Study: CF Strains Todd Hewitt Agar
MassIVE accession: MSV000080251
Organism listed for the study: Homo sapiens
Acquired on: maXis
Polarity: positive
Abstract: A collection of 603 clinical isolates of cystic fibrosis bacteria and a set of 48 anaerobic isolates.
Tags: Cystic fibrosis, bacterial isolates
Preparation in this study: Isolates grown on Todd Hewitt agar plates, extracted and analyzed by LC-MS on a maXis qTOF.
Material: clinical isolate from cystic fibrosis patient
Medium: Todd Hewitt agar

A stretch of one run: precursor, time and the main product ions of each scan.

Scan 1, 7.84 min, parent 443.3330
81.0704 [13]
116.0736 [11]
135.0036 [21]
136.0519 [10]
157.0847 [9]
162.0541 [12]
173.1289 [10]
213.1564 [10]
223.0465 [12]
231.9150 [9]
245.9563 [10]
246.9955 [10]
268.1239 [9]
272.8350 [10]
283.2631 [18]
297.1637 [10]
300.2903 [17]
311.2992 [11]
326.2764 [11]
340.3202 [14]
441.2198 [9]
443.3346 [100]

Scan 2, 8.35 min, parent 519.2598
135.0036 [8]
184.0705 [9]
216.1126 [11]
251.0438 [9]
252.0489 [10]
252.1459 [8]
257.1421 [7]
306.1717 [7]
307.1107 [25]
308.1178 [10]
317.2515 [7]
342.0466 [7]
363.1647 [7]
389.3157 [9]
402.2076 [8]
416.3716 [9]
419.2240 [9]
431.3709 [6]
490.6698 [6]
517.4190 [10]
517.4506 [8]
519.2618 [100]

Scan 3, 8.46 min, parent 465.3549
102.0933 [6]
103.0940 [4]
123.1143 [4]
136.1169 [5]
136.9299 [4]
165.0924 [4]
186.9432 [7]
203.0231 [4]
211.1269 [5]
224.2685 [4]
245.0500 [4]
259.1255 [4]
284.0934 [5]
311.2946 [13]
312.1030 [5]
313.2665 [5]
319.8629 [6]
351.1544 [4]
353.2310 [7]
357.2903 [5]
368.4115 [6]
465.3554 [100]

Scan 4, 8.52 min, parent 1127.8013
244.9259 [6]
252.9329 [6]
292.8043 [5]
353.2703 [5]
407.2753 [9]
417.0377 [8]
418.4435 [6]
430.9423 [5]
465.3571 [100]
466.3582 [21]
467.3762 [10]
468.5130 [7]
519.2631 [6]
570.1582 [7]
677.4263 [6]
685.4854 [7]
792.4059 [6]
841.0884 [6]
903.7522 [7]
922.2041 [6]
999.5287 [6]
1124.6659 [6]

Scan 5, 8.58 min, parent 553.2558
113.0735 [12]
119.0827 [13]
123.1165 [13]
161.0940 [13]
176.0630 [12]
223.0941 [12]
250.1801 [11]
327.2072 [11]
340.3172 [14]
341.3154 [11]
341.8040 [11]
351.2551 [13]
365.1375 [14]
382.2603 [17]
419.1819 [12]
419.2404 [11]
420.2056 [12]
504.9916 [15]
550.4933 [12]
550.6254 [13]
551.6367 [11]
553.2598 [100]

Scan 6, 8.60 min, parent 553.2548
86.0987 [10]
128.9475 [6]
134.0720 [8]
211.1498 [6]
225.1027 [7]
246.9486 [9]
247.1048 [6]
251.0611 [8]
311.2816 [7]
313.1960 [6]
339.3824 [7]
342.2082 [7]
343.2166 [7]
353.8564 [6]
369.3544 [6]
379.3583 [6]
410.8609 [7]
419.1837 [16]
443.3937 [7]
537.5062 [7]
551.6478 [6]
553.2537 [100]

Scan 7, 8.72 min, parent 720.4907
167.9707 [52]
184.0720 [100]
185.0725 [50]
204.9339 [61]
221.0146 [51]
223.9709 [60]
233.2278 [53]
297.2461 [52]
321.2474 [64]
324.2939 [55]
325.2734 [85]
341.1906 [57]
400.1769 [53]
433.1937 [51]
451.2985 [52]
521.4554 [48]
535.4709 [76]
577.5064 [76]
578.5088 [56]
664.4481 [59]
679.1132 [48]
720.4959 [78]

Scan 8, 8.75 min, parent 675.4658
99.9833 [11]
131.0762 [13]
156.9854 [12]
200.1052 [12]
208.0450 [12]
232.0244 [11]
247.0898 [12]
252.2442 [12]
265.2579 [16]
285.2611 [13]
322.0786 [14]
350.2133 [19]
362.1243 [16]
364.3180 [12]
487.4438 [15]
514.1061 [12]
597.4287 [13]
602.4000 [12]
640.9020 [12]
664.4711 [13]
673.4351 [23]
675.4644 [100]

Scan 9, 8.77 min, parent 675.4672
121.1046 [8]
138.0583 [9]
148.8348 [8]
181.1188 [8]
184.8836 [10]
185.0729 [11]
195.0025 [8]
233.1705 [8]
236.8366 [8]
241.8681 [8]
283.2703 [8]
285.2679 [9]
287.1445 [11]
325.2751 [8]
334.8392 [8]
350.2155 [15]
399.2159 [8]
536.4665 [8]
550.4338 [8]
655.3458 [9]
673.5208 [9]
675.4639 [100]

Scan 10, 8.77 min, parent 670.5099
87.0496 [14]
89.0643 [13]
120.9659 [11]
121.8452 [12]
134.0194 [10]
204.1013 [12]
217.1048 [13]
242.2856 [11]
242.8553 [14]
253.8761 [14]
263.2351 [14]
279.8213 [10]
283.2633 [100]
284.2678 [46]
285.2610 [13]
311.2973 [14]
325.2904 [12]
374.1848 [11]
415.3265 [12]
464.2545 [12]
466.4158 [11]
612.4489 [11]

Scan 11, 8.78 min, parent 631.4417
98.0980 [7]
134.9993 [7]
150.9742 [6]
208.0020 [5]
213.1134 [5]
242.8491 [6]
243.8445 [5]
257.2064 [10]
283.2636 [7]
284.3018 [8]
296.7396 [7]
309.1676 [6]
350.9056 [6]
356.8328 [7]
375.2200 [6]
377.1864 [6]
473.1978 [6]
494.4917 [5]
497.9191 [6]
557.1093 [6]
609.3387 [6]
631.4374 [100]

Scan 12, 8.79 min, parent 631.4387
117.0891 [5]
121.0652 [6]
172.0559 [7]
175.0334 [5]
227.1149 [6]
246.1064 [5]
286.2692 [5]
291.0381 [6]
307.2265 [5]
330.9798 [5]
368.3434 [5]
373.1164 [6]
391.0952 [5]
441.3084 [5]
447.3508 [6]
489.5704 [7]
503.7914 [6]
546.2255 [6]
552.1138 [5]
628.3909 [6]
629.4391 [5]
631.4384 [100]

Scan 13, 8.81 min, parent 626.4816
116.0822 [11]
130.0901 [9]
135.1006 [11]
138.0580 [9]
142.0313 [9]
166.8954 [9]
186.8889 [9]
242.2603 [13]
247.2363 [10]
271.2220 [9]
283.2632 [100]
284.2602 [10]
338.1167 [9]
339.3021 [9]
340.2923 [9]
347.6949 [10]
367.3161 [15]
393.2203 [12]
453.1966 [10]
533.0636 [9]
561.3720 [10]
624.4208 [10]

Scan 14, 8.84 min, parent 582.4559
89.0565 [11]
89.9554 [9]
97.0981 [15]
135.0797 [10]
155.0531 [10]
181.0486 [10]
184.8965 [8]
190.0872 [9]
199.0991 [9]
202.7878 [9]
221.1414 [11]
283.2631 [100]
284.2679 [21]
284.8172 [9]
293.1709 [10]
296.1328 [11]
296.8996 [9]
311.2603 [9]
320.8694 [9]
360.1890 [9]
423.9296 [9]
478.3779 [10]

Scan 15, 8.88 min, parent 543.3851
86.0950 [6]
87.0438 [8]
94.0278 [6]
151.1546 [5]
213.1013 [6]
222.9129 [6]
256.2610 [13]
283.2613 [6]
284.2656 [9]
285.1194 [6]
285.2403 [6]
285.2769 [6]
310.1988 [5]
336.4080 [8]
341.3225 [6]
369.4461 [5]
475.3093 [9]
486.7803 [6]
488.8794 [6]
521.3920 [6]
540.5394 [6]
543.3863 [100]

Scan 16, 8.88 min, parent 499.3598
125.1230 [4]
126.0586 [4]
142.1213 [4]
161.0535 [4]
162.0440 [5]
178.1184 [3]
198.0768 [5]
198.9254 [4]
212.2348 [3]
215.1171 [3]
243.1211 [4]
249.0963 [3]
260.2851 [3]
284.8241 [4]
287.3493 [3]
299.2749 [3]
307.3484 [4]
428.9463 [5]
457.2779 [5]
490.1457 [4]
497.3058 [3]
499.3576 [100]

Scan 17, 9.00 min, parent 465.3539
84.0852 [5]
102.0529 [4]
113.0585 [4]
134.1064 [5]
136.1121 [4]
190.0927 [4]
191.0670 [4]
191.1384 [5]
194.9944 [4]
228.0379 [5]
252.0446 [4]
268.8304 [5]
310.3176 [4]
325.2786 [4]
325.3180 [6]
337.2834 [3]
353.2382 [4]
354.1703 [5]
368.3500 [4]
463.3414 [4]
463.3753 [4]
465.3550 [100]

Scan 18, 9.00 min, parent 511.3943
109.1051 [20]
123.1119 [16]
127.0672 [16]
135.1143 [16]
140.0622 [14]
154.0818 [21]
155.1150 [18]
257.2499 [30]
275.2667 [18]
283.2614 [33]
283.2894 [14]
284.2639 [37]
284.8105 [15]
285.1092 [15]
311.2991 [15]
335.3039 [16]
355.3011 [16]
400.8845 [18]
429.2507 [15]
439.9342 [14]
453.2087 [15]
511.3901 [100]

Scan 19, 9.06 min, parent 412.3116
131.0032 [42]
135.0845 [36]
177.0959 [36]
178.8861 [39]
183.1144 [46]
184.1272 [53]
222.2310 [44]
229.1925 [41]
239.1885 [44]
252.0513 [46]
267.0802 [36]
281.1892 [39]
281.2192 [50]
301.1414 [40]
302.1501 [44]
305.2437 [36]
312.2471 [46]
348.0249 [38]
366.3845 [39]
399.6960 [40]
410.3859 [35]
412.3106 [100]

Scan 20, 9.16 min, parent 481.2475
109.1052 [5]
144.9650 [5]
200.2004 [4]
235.0580 [5]
255.2234 [5]
275.0838 [5]
276.0954 [6]
293.2325 [5]
315.1269 [5]
338.0143 [6]
347.3983 [6]
351.3220 [5]
364.4311 [6]
379.3197 [5]
383.1818 [5]
405.2111 [5]
425.1886 [9]
440.2891 [5]
478.2523 [5]
479.3049 [10]
479.3354 [5]
481.2474 [100]

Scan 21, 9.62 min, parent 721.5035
108.0839 [12]
124.0867 [11]
134.1065 [11]
287.2516 [10]
291.2122 [11]
312.2468 [12]
363.2025 [10]
404.2911 [11]
444.8558 [11]
495.2653 [49]
551.3276 [19]
552.3323 [35]
577.5219 [12]
583.4752 [11]
607.3934 [47]
608.3895 [22]
629.4028 [10]
663.4496 [23]
664.4589 [19]
665.4668 [16]
683.4296 [11]
685.4349 [100]

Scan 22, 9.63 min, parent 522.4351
89.0621 [13]
95.0833 [10]
112.9994 [8]
149.0236 [8]
173.8987 [9]
205.1700 [11]
221.1534 [8]
225.0729 [10]
265.1342 [9]
271.3168 [10]
297.0608 [9]
299.1786 [9]
309.1318 [10]
311.2220 [9]
311.2938 [100]
312.0923 [9]
312.2977 [24]
371.2824 [8]
381.3276 [8]
418.3695 [9]
433.3611 [11]
520.2442 [10]

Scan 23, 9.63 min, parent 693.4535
109.0991 [9]
171.1025 [12]
176.1157 [10]
180.1858 [12]
189.1240 [12]
233.1730 [10]
238.2300 [12]
245.2117 [10]
249.1026 [9]
265.2476 [13]
297.2424 [10]
311.2901 [12]
339.2836 [10]
342.2009 [9]
437.2108 [31]
505.3492 [20]
509.4460 [18]
549.4924 [13]
603.4115 [10]
690.4327 [18]
691.4528 [12]
693.4536 [100]

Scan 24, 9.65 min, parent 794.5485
111.1182 [13]
130.0968 [12]
130.1620 [22]
132.0992 [16]
132.1273 [14]
190.8996 [12]
287.6865 [13]
414.2690 [12]
465.1578 [15]
493.4215 [13]
495.2663 [26]
496.2498 [12]
551.3312 [36]
552.3296 [20]
607.3896 [100]
608.3914 [19]
609.4051 [15]
610.4101 [16]
663.1947 [13]
663.4518 [63]
664.4594 [43]
776.3880 [12]

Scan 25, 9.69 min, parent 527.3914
105.0673 [9]
132.0816 [9]
141.0948 [9]
217.1133 [10]
240.1610 [8]
241.0058 [10]
242.8425 [8]
243.1183 [10]
249.1091 [8]
270.2408 [9]
277.1437 [10]
286.3193 [9]
290.2582 [8]
311.2854 [9]
374.3569 [8]
396.8000 [11]
454.3698 [10]
480.3678 [8]
511.2563 [8]
524.5019 [8]
525.2781 [8]
527.3925 [100]

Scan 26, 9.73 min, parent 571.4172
131.0669 [10]
176.0657 [17]
178.9100 [12]
205.1872 [12]
206.8965 [12]
280.1934 [15]
288.1150 [10]
292.9672 [12]
311.2959 [9]
312.2988 [11]
319.1594 [13]
370.2072 [11]
382.0000 [10]
487.3466 [14]
497.2619 [10]
512.4390 [14]
519.3427 [12]
522.3143 [12]
529.3708 [11]
551.3303 [11]
569.3677 [9]
571.4180 [100]

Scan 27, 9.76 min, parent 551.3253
119.1045 [3]
125.9784 [3]
133.0819 [2]
172.0322 [2]
193.1917 [3]
216.8643 [2]
242.8487 [3]
243.1617 [3]
288.0880 [3]
301.1558 [2]
311.9099 [2]
328.2689 [3]
377.2050 [3]
415.3501 [3]
436.2567 [3]
478.3569 [2]
479.3575 [3]
482.4657 [3]
528.2737 [3]
545.7091 [2]
549.3619 [5]
551.3240 [100]

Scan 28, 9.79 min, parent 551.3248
89.0640 [11]
157.0803 [11]
176.0418 [12]
177.1117 [14]
179.1280 [9]
181.0942 [9]
184.8804 [12]
256.1802 [11]
301.1348 [10]
331.0876 [11]
335.2896 [10]
365.3728 [13]
372.1678 [11]
384.1747 [10]
401.2631 [9]
407.3547 [13]
450.4371 [10]
509.6569 [13]
535.4987 [10]
547.7819 [9]
549.3537 [13]
551.3254 [100]

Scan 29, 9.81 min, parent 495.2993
87.0439 [16]
149.0626 [11]
154.1388 [14]
155.1202 [10]
182.9369 [12]
211.1067 [11]
227.1446 [10]
247.0582 [9]
267.1127 [9]
305.1257 [11]
306.1544 [10]
307.1012 [12]
318.7937 [10]
319.7848 [15]
345.0054 [11]
381.7980 [12]
414.2529 [9]
475.4007 [10]
486.1187 [13]
493.3245 [9]
493.5497 [17]
495.2999 [100]

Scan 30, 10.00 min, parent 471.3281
137.0926 [14]
147.1175 [23]
149.0988 [20]
162.0464 [10]
162.9054 [14]
176.0734 [25]
184.8831 [11]
184.9885 [15]
187.9964 [15]
202.1260 [13]
206.1877 [12]
245.0778 [13]
256.9124 [17]
264.2610 [12]
276.9316 [10]
339.1700 [11]
346.7833 [17]
361.2388 [11]
369.8970 [11]
371.2402 [14]
429.2880 [11]
471.3279 [100]

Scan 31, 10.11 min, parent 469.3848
93.0684 [13]
123.1186 [13]
136.0008 [8]
154.0794 [8]
161.9781 [12]
162.0515 [8]
162.9080 [7]
171.1310 [9]
184.8854 [8]
212.0925 [11]
213.0257 [8]
224.0272 [9]
285.8045 [8]
330.9898 [10]
355.2038 [8]
427.3378 [10]
435.1690 [12]
466.3586 [9]
467.2305 [13]
467.3336 [26]
467.6517 [8]
469.3859 [100]

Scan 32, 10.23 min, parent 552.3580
81.0723 [15]
87.0457 [16]
101.0554 [12]
123.1145 [12]
124.1133 [25]
142.9378 [14]
145.0848 [14]
183.0632 [13]
194.9418 [13]
198.9619 [13]
203.0684 [15]
239.1392 [12]
260.8403 [12]
278.9203 [13]
282.2835 [16]
283.2643 [27]
284.2710 [13]
298.3457 [15]
441.2993 [12]
503.3311 [13]
550.6280 [72]
552.3538 [100]

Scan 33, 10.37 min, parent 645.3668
133.0842 [11]
166.0952 [9]
229.1353 [9]
271.2246 [9]
297.2391 [12]
325.2650 [9]
346.7911 [9]
351.2030 [9]
363.1749 [15]
364.1748 [13]
371.1832 [12]
381.1767 [9]
419.2407 [13]
453.1502 [10]
479.7972 [9]
483.9078 [11]
507.4341 [17]
512.2501 [12]
561.3983 [11]
641.4045 [10]
643.4776 [14]
645.3685 [100]

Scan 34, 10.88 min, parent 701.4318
87.0440 [2]
117.0902 [2]
186.1236 [2]
187.1202 [2]
200.1226 [2]
206.1483 [3]
302.2093 [3]
325.2738 [4]
326.2806 [2]
387.2441 [2]
403.1457 [2]
444.2742 [3]
469.9729 [2]
563.4748 [5]
564.4586 [3]
589.2952 [3]
598.8970 [2]
645.3669 [3]
653.6062 [2]
688.8414 [2]
699.4458 [3]
701.4314 [100]

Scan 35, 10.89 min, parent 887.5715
132.9851 [14]
185.1161 [13]
212.1220 [16]
226.9502 [14]
232.9004 [13]
247.1585 [12]
313.1866 [12]
313.2708 [14]
323.1784 [12]
393.1461 [13]
473.9244 [12]
492.8307 [12]
524.4836 [12]
525.4865 [12]
553.3925 [12]
605.4288 [13]
606.7845 [14]
658.9790 [11]
684.5490 [12]
722.5093 [15]
754.4394 [21]
887.5734 [100]

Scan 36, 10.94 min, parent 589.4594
63.0875 [7]
95.0831 [10]
114.0859 [8]
134.9987 [8]
237.1508 [7]
283.2658 [6]
303.1143 [8]
310.3159 [8]
332.7495 [7]
371.2397 [8]
427.4360 [7]
443.3470 [8]
483.3558 [8]
503.4193 [9]
506.3137 [7]
513.3788 [7]
541.0184 [8]
554.3515 [9]
563.3603 [8]
587.2375 [8]
587.4291 [7]
587.5478 [100]

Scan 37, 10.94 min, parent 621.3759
105.0039 [14]
107.9639 [10]
158.9612 [10]
219.8896 [11]
242.2815 [10]
255.1595 [10]
269.2281 [13]
313.1823 [90]
314.1837 [28]
315.1829 [12]
345.1991 [15]
348.7588 [10]
374.1795 [10]
537.3211 [10]
538.5383 [10]
553.1446 [11]
553.2194 [11]
553.3889 [100]
554.3918 [34]
566.3935 [11]
573.3771 [14]
619.3636 [68]

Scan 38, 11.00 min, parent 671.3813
111.0888 [9]
134.0167 [7]
145.1350 [7]
158.9664 [8]
176.0602 [7]
200.1637 [8]
216.9182 [8]
274.9305 [7]
282.2867 [7]
296.0851 [7]
300.9933 [8]
311.2934 [7]
316.9716 [9]
365.1713 [9]
459.3235 [7]
471.4597 [7]
508.2960 [8]
574.6942 [7]
643.1418 [7]
668.5598 [8]
669.4183 [17]
671.3834 [100]

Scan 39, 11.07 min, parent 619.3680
123.0418 [17]
226.9503 [19]
271.2389 [14]
309.3388 [15]
313.1369 [14]
313.1811 [34]
315.0006 [17]
323.1356 [16]
333.3094 [15]
347.2916 [17]
426.8707 [14]
437.9199 [14]
498.2872 [17]
516.4573 [16]
553.3853 [25]
554.4753 [15]
557.4565 [14]
597.4823 [15]
615.5817 [14]
616.4253 [14]
617.4453 [15]
619.3718 [100]

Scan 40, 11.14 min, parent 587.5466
82.9462 [12]
90.9792 [9]
109.0615 [6]
135.0035 [5]
176.0655 [6]
283.1692 [5]
283.2561 [5]
300.9416 [5]
308.2970 [5]
315.0139 [6]
315.1974 [5]
324.8988 [5]
326.8978 [6]
337.2105 [6]
386.9812 [5]
412.1996 [7]
450.9899 [5]
460.4234 [6]
527.4282 [6]
538.3314 [6]
544.4879 [5]
587.5456 [100]

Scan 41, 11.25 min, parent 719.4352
151.1129 [25]
164.0058 [14]
193.1582 [13]
226.9554 [29]
243.1349 [19]
252.2465 [14]
329.0539 [17]
441.2119 [14]
455.1874 [18]
497.2794 [100]
497.3749 [19]
498.2790 [69]
575.5016 [15]
576.5028 [22]
605.2921 [15]
660.3504 [28]
661.3560 [19]
662.3520 [15]
669.4075 [14]
670.3958 [19]
717.4197 [36]
717.4816 [22]

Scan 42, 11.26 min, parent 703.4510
87.0456 [15]
91.0521 [14]
104.0607 [20]
119.0861 [18]
120.9727 [15]
162.0511 [14]
164.0080 [27]
173.1179 [15]
200.1210 [13]
209.9982 [15]
229.1408 [13]
233.1237 [17]
255.2321 [15]
258.1623 [17]
311.3368 [18]
321.1714 [14]
468.2956 [14]
665.6006 [15]
671.3773 [33]
685.3831 [14]
701.4238 [26]
703.4509 [100]

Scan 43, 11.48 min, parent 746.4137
68.0315 [14]
111.0430 [13]
135.0039 [18]
195.0061 [12]
216.9232 [11]
246.1127 [12]
252.9362 [11]
343.2248 [11]
409.7666 [11]
417.2125 [12]
607.4753 [12]
619.3498 [14]
645.5405 [12]
647.4005 [12]
661.4462 [14]
702.4025 [100]
703.4127 [34]
709.3743 [13]
742.5345 [12]
743.4479 [15]
744.4332 [19]
746.4097 [31]

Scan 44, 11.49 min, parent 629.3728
90.9708 [6]
117.0931 [6]
120.0783 [6]
132.9901 [6]
135.0012 [6]
168.1510 [6]
174.9542 [5]
176.0673 [10]
202.1374 [6]
204.0752 [6]
222.9782 [6]
233.0030 [7]
269.2415 [5]
270.9731 [6]
276.9979 [6]
300.3109 [6]
334.9657 [7]
336.9778 [6]
389.2880 [8]
585.3900 [6]
627.3647 [8]
629.3718 [100]

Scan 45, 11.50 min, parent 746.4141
175.1357 [13]
222.1241 [14]
226.9456 [18]
314.0162 [13]
339.2763 [13]
345.1786 [13]
420.9065 [14]
474.9236 [13]
594.6320 [15]
619.3430 [15]
620.3405 [17]
620.3818 [15]
631.5192 [14]
640.9006 [14]
669.3803 [14]
670.4362 [23]
702.3970 [100]
703.3998 [64]
709.3790 [30]
743.4475 [45]
744.4405 [27]
746.4120 [21]

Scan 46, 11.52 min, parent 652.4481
150.1350 [12]
162.9058 [10]
184.8808 [10]
218.0782 [10]
226.9546 [10]
238.9566 [10]
254.1483 [11]
261.1811 [10]
311.9945 [11]
315.0004 [11]
335.2610 [11]
379.0145 [10]
437.2026 [12]
439.2085 [18]
495.2634 [100]
496.2720 [15]
497.2664 [12]
551.3253 [61]
552.3301 [27]
553.3278 [17]
607.3931 [68]
608.3954 [18]

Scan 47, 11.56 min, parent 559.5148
158.9668 [20]
162.0483 [14]
162.9947 [15]
176.0662 [24]
181.9544 [12]
184.8876 [12]
192.0305 [11]
216.9232 [10]
218.9158 [11]
266.9344 [11]
391.9882 [11]
427.0103 [12]
455.0487 [10]
473.2669 [11]
483.9085 [12]
493.0382 [11]
495.5132 [12]
515.3240 [10]
545.1018 [10]
557.4390 [24]
557.4949 [14]
559.5184 [100]

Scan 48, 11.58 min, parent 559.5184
90.9732 [8]
176.0717 [7]
183.0399 [8]
218.9135 [8]
224.8773 [7]
226.9499 [10]
232.8920 [6]
320.8570 [7]
321.8406 [7]
336.8109 [8]
355.1533 [7]
405.0930 [8]
407.0057 [7]
424.8535 [11]
424.9642 [7]
457.2772 [9]
462.4927 [7]
490.2583 [9]
515.3227 [10]
516.3300 [9]
557.4943 [11]
559.5169 [100]

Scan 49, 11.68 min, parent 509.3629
104.9713 [12]
121.0957 [12]
123.9429 [12]
134.0215 [11]
134.9967 [15]
147.0068 [11]
193.0484 [11]
226.9469 [16]
244.0242 [16]
256.2621 [23]
257.2629 [11]
268.8407 [12]
274.2678 [11]
283.2699 [11]
284.2662 [20]
287.1739 [12]
293.2123 [11]
371.1602 [11]
469.3797 [23]
506.3373 [11]
507.2458 [12]
509.3652 [100]

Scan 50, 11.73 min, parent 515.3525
160.0359 [16]
162.0490 [10]
175.0335 [10]
176.0644 [18]
178.0706 [11]
233.0394 [13]
240.9809 [12]
253.8786 [11]
256.2602 [50]
275.0229 [14]
275.1020 [13]
283.2631 [28]
284.2641 [14]
311.2991 [13]
312.0541 [12]
312.2995 [13]
367.1989 [11]
429.0533 [30]
469.3270 [14]
494.4815 [10]
513.4025 [24]
515.3486 [100]

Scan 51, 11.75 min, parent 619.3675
107.9695 [13]
117.0914 [14]
134.0357 [16]
166.0983 [12]
176.0649 [15]
236.9317 [17]
247.9972 [16]
250.9707 [16]
301.1222 [14]
304.9773 [14]
315.1069 [12]
338.3388 [12]
364.8917 [12]
530.3746 [12]
566.4627 [15]
573.3645 [19]
595.3858 [14]
616.5897 [19]
617.4630 [16]
617.5546 [14]
617.5915 [20]
619.3677 [100]

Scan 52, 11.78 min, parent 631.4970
86.0289 [10]
89.0549 [13]
105.0675 [11]
175.0402 [11]
225.9543 [11]
293.2061 [15]
325.1404 [11]
325.2261 [10]
362.1915 [20]
420.2626 [12]
473.3497 [11]
474.3140 [99]
475.3134 [39]
496.3323 [11]
530.3768 [100]
531.3788 [45]
532.3751 [14]
586.4391 [93]
587.4379 [57]
588.4463 [29]
629.0978 [10]
629.5667 [16]

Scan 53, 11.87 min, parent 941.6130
190.9952 [14]
210.0301 [12]
216.9134 [10]
251.1550 [11]
276.9576 [10]
339.2878 [11]
361.8507 [12]
368.0023 [9]
373.2338 [12]
450.2462 [14]
460.2177 [10]
547.0178 [15]
608.9971 [12]
714.8640 [9]
735.4734 [9]
807.9958 [10]
872.9807 [9]
894.6517 [9]
937.1409 [9]
937.5974 [9]
937.6704 [9]
941.6111 [100]

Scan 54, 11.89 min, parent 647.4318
158.9664 [10]
162.0490 [8]
176.0603 [8]
181.0782 [7]
235.1716 [9]
243.9432 [8]
244.9285 [7]
295.1896 [9]
353.2210 [10]
410.0110 [9]
474.3086 [8]
475.3308 [8]
483.0462 [7]
535.3264 [12]
540.4691 [8]
585.3514 [7]
590.6104 [9]
608.1500 [9]
608.4182 [100]
609.4200 [38]
613.2985 [8]
647.4315 [26]

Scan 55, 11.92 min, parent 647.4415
86.1080 [10]
135.0087 [10]
162.0516 [10]
207.1052 [10]
232.8909 [12]
358.8965 [11]
385.2197 [11]
407.9971 [11]
417.4634 [12]
427.3711 [10]
479.2684 [10]
480.2761 [10]
482.2691 [10]
535.3387 [13]
591.4053 [30]
592.3864 [10]
605.0170 [10]
608.4236 [100]
609.4228 [74]
644.8625 [10]
645.5139 [12]
647.4370 [52]

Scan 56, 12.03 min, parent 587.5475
76.8893 [14]
132.9881 [12]
135.0074 [14]
174.0513 [14]
176.0753 [11]
209.0182 [11]
218.9217 [13]
226.9503 [11]
252.9710 [14]
285.9297 [11]
325.0968 [12]
359.1459 [11]
362.1850 [13]
397.2601 [12]
459.3248 [12]
474.3049 [23]
475.3221 [15]
530.3738 [11]
579.0789 [11]
584.5068 [11]
585.2520 [12]
587.5479 [100]

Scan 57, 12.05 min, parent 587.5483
90.9745 [10]
158.9665 [8]
158.9840 [9]
162.0466 [8]
162.9995 [10]
176.0604 [9]
199.1246 [10]
226.9583 [8]
241.9696 [8]
246.9238 [9]
256.9031 [9]
287.1271 [8]
330.7624 [8]
333.8826 [8]
429.2472 [9]
443.2643 [8]
460.3171 [8]
539.5456 [8]
545.0173 [8]
585.2942 [10]
585.5379 [16]
587.5466 [100]

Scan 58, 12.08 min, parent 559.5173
100.1300 [8]
158.9635 [9]
179.1834 [9]
179.9426 [8]
185.8841 [8]
189.0687 [10]
257.2656 [8]
296.7483 [9]
301.2133 [8]
311.2878 [8]
315.0484 [8]
339.1472 [8]
342.2146 [9]
367.2551 [9]
375.2834 [8]
455.3220 [8]
457.2924 [10]
493.2300 [9]
515.3149 [11]
516.3236 [8]
517.3133 [9]
559.5174 [100]

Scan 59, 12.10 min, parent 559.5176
135.0018 [17]
184.8887 [19]
190.9711 [14]
245.8380 [10]
249.1593 [11]
256.9064 [10]
284.0600 [10]
321.0017 [11]
336.8132 [12]
356.0703 [10]
392.9446 [9]
423.0263 [11]
424.2824 [11]
448.2674 [9]
493.0111 [9]
497.8651 [9]
499.3477 [10]
501.3932 [11]
507.3354 [13]
515.3214 [14]
516.3481 [11]
559.5157 [100]

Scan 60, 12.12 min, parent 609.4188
145.0904 [6]
175.0341 [7]
197.1223 [8]
209.1167 [6]
216.9192 [6]
222.9677 [6]
226.0207 [6]
242.2926 [6]
282.2885 [7]
283.2713 [7]
305.2314 [8]
331.1837 [6]
359.2112 [7]
408.9918 [6]
430.3004 [6]
437.1356 [6]
441.2298 [9]
475.1214 [7]
498.2979 [6]
606.4150 [6]
607.4726 [6]
609.4201 [100]

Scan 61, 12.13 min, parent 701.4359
146.9617 [10]
148.9984 [11]
158.9641 [23]
175.0315 [12]
180.9375 [10]
226.9551 [21]
229.1365 [11]
294.9387 [10]
344.7893 [10]
361.1920 [9]
373.0641 [10]
416.8730 [12]
422.9671 [10]
577.4832 [10]
578.4880 [10]
624.3895 [11]
631.4830 [10]
645.4050 [10]
686.4878 [11]
698.4518 [17]
698.9713 [10]
701.4352 [100]

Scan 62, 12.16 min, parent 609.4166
87.9738 [6]
134.0193 [5]
135.0108 [5]
162.0468 [5]
184.8889 [8]
193.1754 [5]
226.9527 [6]
270.9802 [5]
271.0063 [4]
282.2773 [5]
283.2568 [5]
310.3101 [6]
350.2466 [5]
350.9948 [6]
364.0486 [5]
371.1645 [5]
395.1509 [5]
422.9531 [5]
479.2667 [6]
480.2757 [9]
497.3202 [5]
609.4154 [100]

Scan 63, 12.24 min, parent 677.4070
87.0476 [15]
132.0999 [13]
135.0021 [27]
158.9615 [16]
176.0667 [21]
242.2821 [12]
264.8368 [14]
268.2576 [11]
270.9904 [13]
342.8671 [11]
376.8307 [11]
394.2382 [11]
395.9135 [11]
472.4190 [17]
495.2588 [14]
496.4378 [12]
616.5938 [17]
633.4496 [15]
674.5513 [15]
675.4182 [20]
675.4557 [13]
677.4067 [100]
